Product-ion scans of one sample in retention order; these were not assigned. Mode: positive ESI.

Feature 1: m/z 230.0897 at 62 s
| 151.0402 | 1000 |
| 105.0343 | 255 |
| 95.0503 | 188 |
| 152.0416 | 150 |
| 96.9926 | 69 |
| 80.0265 | 62 |
| 123.0416 | 62 |
| 93.0328 | 57 |
| 186.0926 | 57 |
| 203.0386 | 57 |

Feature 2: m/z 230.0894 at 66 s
| 151.0392 | 1000 |
| 95.0498 | 231 |
| 152.0432 | 160 |
| 105.0297 | 122 |
| 136.0191 | 83 |
| 123.0413 | 74 |
| 106.0376 | 72 |
| 108.0200 | 61 |
| 167.1087 | 51 |
| 168.0625 | 46 |

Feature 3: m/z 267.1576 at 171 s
| 267.1568 | 1000 |
| 159.0836 | 134 |
| 201.0600 | 134 |
| 170.0783 | 122 |
| 128.0604 | 116 |
| 250.1219 | 113 |
| 249.1494 | 104 |
| 131.0844 | 102 |
| 190.0609 | 102 |
| 147.0568 | 100 |

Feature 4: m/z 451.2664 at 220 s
| 451.2658 | 1000 |
| 449.2487 | 218 |
| 435.2753 | 158 |
| 188.0920 | 95 |
| 449.2106 | 93 |
| 140.0734 | 91 |
| 393.2055 | 89 |
| 433.2553 | 89 |
| 221.1343 | 84 |
| 332.8781 | 84 |

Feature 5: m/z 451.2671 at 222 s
| 451.2683 | 1000 |
| 449.2541 | 263 |
| 93.0732 | 117 |
| 335.1875 | 117 |
| 336.1870 | 104 |
| 393.2209 | 100 |
| 435.2754 | 100 |
| 251.1233 | 87 |
| 211.0675 | 85 |
| 433.2545 | 83 |

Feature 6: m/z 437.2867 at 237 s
| 437.2852 | 1000 |
| 435.2731 | 264 |
| 435.2334 | 263 |
| 419.2737 | 162 |
| 417.2653 | 155 |
| 321.1640 | 125 |
| 178.0746 | 77 |
| 167.0740 | 70 |
| 79.0532 | 68 |
| 163.1144 | 66 |

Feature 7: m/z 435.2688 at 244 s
| 435.2722 | 1000 |
| 377.2318 | 224 |
| 433.2509 | 204 |
| 401.2139 | 202 |
| 231.1206 | 200 |
| 213.1127 | 146 |
| 319.1534 | 121 |
| 263.0816 | 118 |
| 83.0838 | 116 |
| 245.1374 | 104 |

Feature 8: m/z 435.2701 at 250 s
| 435.2716 | 1000 |
| 433.2571 | 230 |
| 347.2242 | 176 |
| 251.1290 | 115 |
| 335.1895 | 84 |
| 417.2570 | 84 |
| 125.0964 | 82 |
| 433.2249 | 82 |
| 390.2304 | 77 |
| 418.2305 | 73 |

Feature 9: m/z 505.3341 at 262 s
| 505.3346 | 1000 |
| 503.2984 | 201 |
| 167.0702 | 60 |
| 189.1115 | 60 |
| 210.1543 | 50 |
| 307.1471 | 50 |
| 365.1588 | 50 |
| 195.1266 | 48 |
| 471.2506 | 47 |
| 108.0941 | 44 |

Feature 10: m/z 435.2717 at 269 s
| 435.2710 | 1000 |
| 433.2547 | 270 |
| 417.2552 | 74 |
| 375.2131 | 72 |
| 139.0381 | 67 |
| 245.1379 | 65 |
| 95.0879 | 62 |
| 397.2312 | 57 |
| 175.1125 | 55 |
| 391.2342 | 55 |

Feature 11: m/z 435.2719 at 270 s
| 435.2709 | 1000 |
| 433.2543 | 98 |
| 93.0695 | 66 |
| 418.2659 | 65 |
| 417.2578 | 53 |
| 125.0965 | 52 |
| 195.1017 | 52 |
| 133.0895 | 47 |
| 275.1947 | 47 |
| 223.0985 | 45 |

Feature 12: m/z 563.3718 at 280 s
| 563.3728 | 1000 |
| 561.3376 | 75 |
| 371.1497 | 65 |
| 361.2311 | 53 |
| 181.0910 | 52 |
| 177.0562 | 49 |
| 138.0654 | 46 |
| 306.1688 | 46 |
| 472.3659 | 45 |
| 560.3309 | 45 |

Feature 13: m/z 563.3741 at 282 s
| 563.3717 | 1000 |
| 561.3342 | 138 |
| 305.1382 | 121 |
| 505.3195 | 119 |
| 145.1018 | 111 |
| 251.1285 | 107 |
| 179.1020 | 101 |
| 419.6926 | 96 |
| 175.1161 | 86 |
| 163.0749 | 84 |

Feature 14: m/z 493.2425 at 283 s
| 493.2397 | 1000 |
| 123.0442 | 124 |
| 247.1290 | 85 |
| 249.1869 | 83 |
| 223.1335 | 77 |
| 347.2273 | 75 |
| 383.2207 | 75 |
| 113.0633 | 71 |
| 231.1422 | 71 |
| 350.1891 | 71 |

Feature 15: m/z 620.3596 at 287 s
| 540.0058 | 1000 |
| 477.9908 | 417 |
| 558.0167 | 304 |
| 413.9774 | 257 |
| 415.9716 | 255 |
| 475.9948 | 251 |
| 331.9532 | 214 |
| 393.9711 | 209 |
| 455.9871 | 187 |
| 291.9379 | 162 |

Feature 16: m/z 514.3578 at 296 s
| 171.1383 | 1000 |
| 327.1805 | 156 |
| 243.0976 | 149 |
| 133.0882 | 123 |
| 172.1377 | 113 |
| 135.1165 | 96 |
| 327.2526 | 96 |
| 151.1090 | 91 |
| 171.0057 | 84 |
| 171.0786 | 84 |

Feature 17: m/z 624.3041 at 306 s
| 622.0287 | 1000 |
| 540.0069 | 161 |
| 558.0161 | 76 |
| 477.9884 | 71 |
| 475.9954 | 43 |
| 413.9773 | 37 |
| 393.9722 | 32 |
| 331.9569 | 29 |
| 455.9859 | 28 |
| 541.0103 | 28 |

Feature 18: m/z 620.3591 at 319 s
| 540.0045 | 1000 |
| 558.0163 | 276 |
| 477.9890 | 269 |
| 393.9698 | 244 |
| 413.9766 | 177 |
| 455.9882 | 169 |
| 475.9929 | 165 |
| 415.9696 | 117 |
| 541.0086 | 99 |
| 269.9371 | 88 |

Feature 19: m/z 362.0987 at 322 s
| 151.0393 | 1000 |
| 321.0638 | 884 |
| 303.0554 | 705 |
| 105.0326 | 428 |
| 267.0334 | 359 |
| 229.0878 | 322 |
| 285.0443 | 312 |
| 274.0149 | 281 |
| 256.0044 | 207 |
| 304.0557 | 160 |

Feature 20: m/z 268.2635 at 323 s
| 151.0397 | 1000 |
| 256.0038 | 227 |
| 229.0850 | 137 |
| 241.0154 | 131 |
| 259.0302 | 129 |
| 230.0904 | 112 |
| 224.0180 | 96 |
| 223.0030 | 73 |
| 152.0454 | 65 |
| 193.0708 | 65 |

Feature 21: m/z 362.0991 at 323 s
| 151.0390 | 1000 |
| 321.0646 | 669 |
| 303.0542 | 547 |
| 229.0863 | 442 |
| 285.0416 | 329 |
| 105.0328 | 253 |
| 322.0687 | 232 |
| 274.0170 | 178 |
| 267.0316 | 169 |
| 278.0483 | 169 |

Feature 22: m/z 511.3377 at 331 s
| 511.3385 | 1000 |
| 245.1915 | 114 |
| 311.0591 | 111 |
| 321.2458 | 108 |
| 153.1314 | 103 |
| 467.2593 | 101 |
| 397.2122 | 98 |
| 495.3410 | 98 |
| 143.0872 | 95 |
| 309.7189 | 93 |

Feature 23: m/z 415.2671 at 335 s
| 415.2664 | 1000 |
| 284.1595 | 92 |
| 185.0889 | 88 |
| 95.0849 | 81 |
| 291.0863 | 81 |
| 105.0781 | 79 |
| 134.0676 | 77 |
| 109.0986 | 75 |
| 79.1011 | 73 |
| 413.2387 | 73 |

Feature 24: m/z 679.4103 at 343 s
| 679.4155 | 1000 |
| 275.1954 | 98 |
| 267.0883 | 94 |
| 450.1918 | 92 |
| 240.1441 | 90 |
| 127.1111 | 85 |
| 205.1180 | 85 |
| 490.0980 | 81 |
| 149.0970 | 79 |
| 176.1027 | 79 |

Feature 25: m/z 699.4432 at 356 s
| 699.4448 | 1000 |
| 333.1429 | 370 |
| 697.4234 | 291 |
| 223.1348 | 166 |
| 210.1340 | 120 |
| 391.2455 | 115 |
| 163.1101 | 113 |
| 681.4001 | 111 |
| 393.2590 | 108 |
| 189.1108 | 99 |

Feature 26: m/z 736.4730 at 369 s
| 309.2810 | 1000 |
| 133.0874 | 317 |
| 177.1098 | 212 |
| 543.3151 | 124 |
| 375.2038 | 120 |
| 265.2594 | 118 |
| 310.2831 | 113 |
| 577.3286 | 111 |
| 393.2097 | 105 |
| 227.1257 | 103 |

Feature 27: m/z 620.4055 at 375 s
| 620.4057 | 1000 |
| 540.0059 | 478 |
| 477.9869 | 206 |
| 558.0153 | 199 |
| 455.9868 | 125 |
| 393.9692 | 120 |
| 413.9747 | 110 |
| 351.9604 | 104 |
| 331.9573 | 93 |
| 475.9942 | 83 |

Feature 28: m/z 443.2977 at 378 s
| 443.2966 | 1000 |
| 328.1895 | 60 |
| 211.0966 | 54 |
| 408.7898 | 53 |
| 191.1167 | 50 |
| 414.2273 | 50 |
| 151.0172 | 48 |
| 175.1108 | 48 |
| 357.1925 | 48 |
| 420.0679 | 48 |

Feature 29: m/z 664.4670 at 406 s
| 664.4661 | 1000 |
| 184.0736 | 275 |
| 355.2805 | 205 |
| 283.2651 | 111 |
| 356.2863 | 108 |
| 123.1174 | 100 |
| 144.0823 | 94 |
| 477.3274 | 76 |
| 90.9795 | 70 |
| 207.0996 | 68 |

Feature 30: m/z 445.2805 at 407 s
| 443.3336 | 1000 |
| 255.2318 | 186 |
| 445.2811 | 74 |
| 135.0473 | 53 |
| 310.2819 | 35 |
| 94.0731 | 30 |
| 181.1010 | 30 |
| 102.9496 | 29 |
| 291.2088 | 29 |
| 297.0661 | 28 |

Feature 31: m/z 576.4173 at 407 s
| 576.4158 | 1000 |
| 267.1580 | 60 |
| 335.2188 | 50 |
| 227.1338 | 46 |
| 124.0806 | 44 |
| 137.0983 | 43 |
| 403.2483 | 43 |
| 573.3778 | 43 |
| 392.9772 | 42 |
| 169.9890 | 39 |

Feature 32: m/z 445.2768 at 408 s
| 443.3339 | 1000 |
| 202.0752 | 31 |
| 95.0849 | 30 |
| 159.1232 | 27 |
| 369.0853 | 25 |
| 261.1373 | 24 |
| 162.1343 | 23 |
| 271.1535 | 23 |
| 443.3977 | 22 |
| 189.0493 | 21 |

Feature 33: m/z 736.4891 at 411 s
| 736.4892 | 1000 |
| 255.2308 | 64 |
| 256.2318 | 61 |
| 182.1289 | 50 |
| 227.1303 | 46 |
| 733.4658 | 45 |
| 257.2380 | 43 |
| 283.2422 | 39 |
| 491.3563 | 38 |
| 125.0586 | 35 |

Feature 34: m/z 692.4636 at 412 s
| 692.4629 | 1000 |
| 257.2361 | 75 |
| 184.0708 | 59 |
| 283.2626 | 57 |
| 256.2369 | 52 |
| 689.4008 | 52 |
| 165.1273 | 49 |
| 133.0859 | 46 |
| 140.0732 | 46 |
| 213.1151 | 41 |

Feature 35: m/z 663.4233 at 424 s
| 333.1461 | 1000 |
| 353.2661 | 495 |
| 351.2869 | 364 |
| 311.2921 | 293 |
| 663.4278 | 273 |
| 354.2686 | 210 |
| 334.1544 | 193 |
| 184.0737 | 168 |
| 661.3840 | 149 |
| 385.1331 | 144 |

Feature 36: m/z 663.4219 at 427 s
| 333.1465 | 1000 |
| 353.2669 | 269 |
| 334.1501 | 206 |
| 354.2727 | 51 |
| 184.0735 | 38 |
| 661.4525 | 35 |
| 335.1529 | 34 |
| 660.4174 | 23 |
| 351.1539 | 22 |
| 227.1287 | 21 |

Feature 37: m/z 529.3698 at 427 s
| 529.3688 | 1000 |
| 319.2284 | 103 |
| 189.1663 | 52 |
| 133.0902 | 47 |
| 233.1143 | 43 |
| 284.2638 | 42 |
| 283.2653 | 39 |
| 179.0780 | 32 |
| 181.1251 | 29 |
| 152.0762 | 29 |

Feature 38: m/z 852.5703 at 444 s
| 852.5707 | 1000 |
| 283.2640 | 122 |
| 284.2730 | 109 |
| 446.2379 | 109 |
| 427.2366 | 105 |
| 169.1176 | 93 |
| 184.0933 | 76 |
| 224.1027 | 76 |
| 849.4958 | 76 |
| 189.0246 | 72 |

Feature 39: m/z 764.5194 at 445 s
| 764.5194 | 1000 |
| 455.3364 | 222 |
| 456.3378 | 85 |
| 284.2682 | 84 |
| 311.2935 | 72 |
| 283.2646 | 72 |
| 312.3008 | 39 |
| 285.2732 | 35 |
| 762.7581 | 30 |
| 177.1134 | 24 |

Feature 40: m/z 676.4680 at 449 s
| 676.4673 | 1000 |
| 311.2931 | 101 |
| 283.2643 | 67 |
| 184.0800 | 55 |
| 284.2721 | 53 |
| 133.0886 | 51 |
| 673.5315 | 46 |
| 350.2750 | 41 |
| 379.2199 | 37 |
| 578.0265 | 37 |

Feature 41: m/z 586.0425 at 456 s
| 311.2959 | 1000 |
| 312.2998 | 287 |
| 133.0873 | 194 |
| 177.1116 | 143 |
| 313.3034 | 88 |
| 421.2421 | 75 |
| 482.2610 | 68 |
| 89.0600 | 67 |
| 195.1072 | 67 |
| 251.1585 | 67 |

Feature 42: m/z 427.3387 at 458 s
| 427.3381 | 1000 |
| 107.0861 | 114 |
| 131.0867 | 79 |
| 161.1023 | 71 |
| 287.2191 | 71 |
| 145.1072 | 67 |
| 95.0495 | 65 |
| 99.0292 | 65 |
| 197.0882 | 65 |
| 159.1155 | 64 |

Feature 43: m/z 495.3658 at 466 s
| 495.3647 | 1000 |
| 313.2735 | 75 |
| 239.2381 | 63 |
| 381.2731 | 62 |
| 477.2015 | 55 |
| 135.1119 | 52 |
| 156.0384 | 52 |
| 183.1004 | 51 |
| 259.2292 | 51 |
| 93.0675 | 50 |

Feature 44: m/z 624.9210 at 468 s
| 622.0287 | 1000 |
| 623.0310 | 497 |
| 540.0045 | 210 |
| 311.2936 | 104 |
| 477.9883 | 90 |
| 558.0171 | 90 |
| 415.9745 | 71 |
| 245.9339 | 59 |
| 541.0073 | 58 |
| 312.3024 | 57 |

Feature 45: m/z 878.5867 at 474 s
| 878.5873 | 1000 |
| 311.2935 | 147 |
| 227.2014 | 142 |
| 171.1381 | 123 |
| 283.2633 | 117 |
| 228.2013 | 104 |
| 255.2337 | 81 |
| 875.6099 | 80 |
| 875.5760 | 77 |
| 223.1328 | 71 |

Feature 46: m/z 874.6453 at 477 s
| 311.2943 | 1000 |
| 312.2993 | 299 |
| 874.6436 | 115 |
| 133.0876 | 104 |
| 325.2685 | 97 |
| 89.0599 | 81 |
| 309.2762 | 70 |
| 447.3242 | 67 |
| 223.1559 | 63 |
| 395.2545 | 60 |

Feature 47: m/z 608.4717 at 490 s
| 227.2013 | 1000 |
| 171.1382 | 832 |
| 228.2063 | 133 |
| 199.1679 | 103 |
| 606.1746 | 93 |
| 172.1414 | 90 |
| 605.4003 | 54 |
| 283.2649 | 51 |
| 411.3587 | 35 |
| 606.3999 | 34 |

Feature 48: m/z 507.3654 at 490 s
| 507.3656 | 1000 |
| 505.3474 | 267 |
| 195.0974 | 213 |
| 169.2006 | 160 |
| 446.3728 | 160 |
| 259.1138 | 156 |
| 244.9892 | 151 |
| 295.1540 | 151 |
| 337.3004 | 151 |
| 386.7529 | 151 |

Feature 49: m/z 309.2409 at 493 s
| 161.0973 | 1000 |
| 135.0442 | 459 |
| 162.1016 | 164 |
| 136.0518 | 124 |
| 147.0433 | 103 |
| 150.0643 | 86 |
| 146.0420 | 82 |
| 106.0788 | 80 |
| 95.0841 | 73 |
| 131.0845 | 69 |

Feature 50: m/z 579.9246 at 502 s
| 173.1546 | 1000 |
| 577.4093 | 754 |
| 313.1920 | 555 |
| 117.0915 | 473 |
| 577.4742 | 473 |
| 115.1139 | 436 |
| 123.1176 | 427 |
| 109.0613 | 400 |
| 429.2800 | 391 |
| 321.2469 | 364 |

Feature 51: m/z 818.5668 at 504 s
| 818.5670 | 1000 |
| 255.2322 | 64 |
| 199.1686 | 54 |
| 256.2373 | 52 |
| 172.1431 | 49 |
| 311.2956 | 48 |
| 207.0998 | 40 |
| 815.5779 | 33 |
| 227.2038 | 32 |
| 816.4442 | 32 |

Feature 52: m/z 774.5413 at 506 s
| 774.5421 | 1000 |
| 200.1688 | 48 |
| 311.2940 | 38 |
| 227.2032 | 35 |
| 199.1707 | 34 |
| 771.5090 | 25 |
| 255.2366 | 21 |
| 228.2054 | 20 |
| 425.3799 | 19 |
| 184.0773 | 18 |

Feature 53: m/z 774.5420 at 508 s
| 774.5421 | 1000 |
| 355.0664 | 124 |
| 772.5161 | 114 |
| 255.2351 | 100 |
| 771.5257 | 85 |
| 311.3002 | 73 |
| 203.0816 | 72 |
| 99.0829 | 71 |
| 227.1277 | 71 |
| 171.1417 | 70 |

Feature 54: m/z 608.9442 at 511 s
| 173.1553 | 1000 |
| 227.2046 | 796 |
| 255.2285 | 602 |
| 209.0835 | 563 |
| 606.4386 | 553 |
| 371.2424 | 524 |
| 606.4898 | 524 |
| 371.2490 | 505 |
| 312.2233 | 485 |
| 561.4023 | 485 |

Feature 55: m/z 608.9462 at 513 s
| 283.2644 | 1000 |
| 429.2826 | 900 |
| 313.1977 | 862 |
| 159.1183 | 800 |
| 209.0803 | 750 |
| 173.1534 | 737 |
| 545.3566 | 700 |
| 255.2137 | 600 |
| 606.4714 | 525 |
| 284.2727 | 488 |

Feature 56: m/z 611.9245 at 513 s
| 611.9235 | 1000 |
| 609.4240 | 129 |
| 109.1016 | 121 |
| 111.0803 | 114 |
| 610.4033 | 100 |
| 191.1361 | 94 |
| 239.1305 | 94 |
| 255.2330 | 94 |
| 284.2648 | 94 |
| 283.2006 | 92 |

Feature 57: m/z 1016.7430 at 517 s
| 227.2014 | 1000 |
| 228.2041 | 166 |
| 1016.7443 | 132 |
| 255.2317 | 60 |
| 199.1706 | 44 |
| 271.2286 | 27 |
| 359.2804 | 21 |

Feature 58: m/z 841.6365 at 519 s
| 841.6367 | 1000 |
| 227.2007 | 96 |
| 283.2642 | 90 |
| 255.2328 | 75 |
| 228.2030 | 69 |
| 311.2938 | 63 |
| 312.2981 | 58 |
| 117.0921 | 49 |
| 284.2685 | 40 |
| 309.2815 | 37 |

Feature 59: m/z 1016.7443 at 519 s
| 227.2010 | 1000 |
| 199.1679 | 297 |
| 255.2332 | 254 |
| 228.2041 | 186 |
| 1016.7398 | 135 |
| 283.2652 | 111 |
| 256.2345 | 68 |
| 359.2761 | 50 |
| 271.2330 | 49 |
| 573.4142 | 49 |

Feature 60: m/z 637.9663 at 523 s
| 635.4554 | 1000 |
| 173.1550 | 861 |
| 175.1293 | 828 |
| 211.0904 | 664 |
| 227.1271 | 647 |
| 289.2447 | 558 |
| 411.3682 | 549 |
| 117.0928 | 524 |
| 487.3191 | 517 |
| 253.2084 | 484 |

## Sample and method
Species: Homo sapiens
MS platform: maXis
Treatment: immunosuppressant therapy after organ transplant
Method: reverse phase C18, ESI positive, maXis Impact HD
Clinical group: transplant recipients, chronic illness
Side: Right
Time: clinic visit
Material: face skin swab
Extract: methanol 100%
Dataset: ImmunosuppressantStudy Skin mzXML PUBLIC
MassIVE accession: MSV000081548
